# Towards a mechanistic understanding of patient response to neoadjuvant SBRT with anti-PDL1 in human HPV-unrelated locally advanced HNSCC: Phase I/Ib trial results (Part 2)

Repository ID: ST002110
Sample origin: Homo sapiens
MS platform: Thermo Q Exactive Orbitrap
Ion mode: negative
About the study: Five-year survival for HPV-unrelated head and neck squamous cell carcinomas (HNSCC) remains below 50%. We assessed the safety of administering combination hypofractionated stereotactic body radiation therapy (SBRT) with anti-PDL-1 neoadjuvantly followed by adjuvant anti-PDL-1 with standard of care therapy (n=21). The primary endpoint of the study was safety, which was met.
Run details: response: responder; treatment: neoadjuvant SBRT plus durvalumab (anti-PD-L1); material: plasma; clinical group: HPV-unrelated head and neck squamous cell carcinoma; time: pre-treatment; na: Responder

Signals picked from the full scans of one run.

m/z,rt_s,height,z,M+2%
153.041,283,3.7e3,-,-
181.072,284,5.3e3,-,-
153.091,284,4.7e3,-,-
134.023,284,4.4e3,-,-
137.071,284,4.2e3,-,-
83.995,284,4.2e3,-,-
135.038,285,6.0e3,-,-
200.858,285,5.1e3,-,-
153.054,285,4.4e3,-,-
176.858,285,4.0e3,-,-
110.071,286,5.8e3,-,-
209.067,286,4.5e3,-,-
131.035,287,1.8e4,-,-
129.017,287,1.0e4,-,-
154.013,287,4.9e3,-,-
256.846,287,4.3e3,-,-
157.024,287,4.1e3,-,-
128.003,287,5.8e3,-,-
154.086,287,4.4e3,-,-
123.007,288,5.5e3,-,-
142.995,288,4.9e3,-,-
142.061,288,4.8e3,-,-
129.988,288,4.6e3,-,-
183.933,288,3.6e3,-,-
133.922,288,5.0e3,-,-
206.871,288,4.7e3,-,-
153.041,288,4.7e3,-,-
136.897,289,9.4e3,-,-
129.017,289,8.2e3,-,-
119.034,289,4.9e3,-,-
118.028,289,4.5e3,-,-
145.097,289,4.1e3,-,-
162.018,291,5.0e3,-,-
133.998,291,4.5e3,-,-
100.924,291,3.4e3,-,-
131.035,291,1.3e4,-,-
129.018,291,9.4e3,-,-
285.942,291,3.8e3,-,-
70.011,291,3.8e3,-,-
114.935,292,4.6e3,-,-
141.019,292,3.9e3,-,-
221.067,292,3.6e3,-,-
100.014,293,6.5e3,-,-
106.003,293,5.5e3,-,-
156.055,293,5.1e3,-,-
189.041,293,4.5e3,-,-
92.013,293,4.2e3,-,-
93.019,293,4.2e3,-,-
141.984,294,4.2e3,-,-
122.974,294,4.1e3,-,-
242.825,294,6.6e3,-,-
83.049,294,5.7e3,-,-
133.013,294,5.2e3,-,-
138.055,294,4.2e3,-,-
232.921,295,5.2e3,-,-
161.099,295,4.2e3,-,-
201.904,295,4.9e3,-,-
196.894,295,4.8e3,-,-
139.075,295,4.0e3,-,-
338.988,296,3.7e3,-,-
126.934,296,5.6e3,-,-
212.849,296,5.3e3,-,-
130.086,296,4.4e3,-,-
156.954,296,4.2e3,-,-
221.957,297,3.9e3,-,-
131.035,297,1.4e4,-,-
172.141,297,4.0e3,-,-
221.067,298,4.2e3,-,-
165.029,298,3.7e3,-,-
125.928,298,4.5e3,-,-
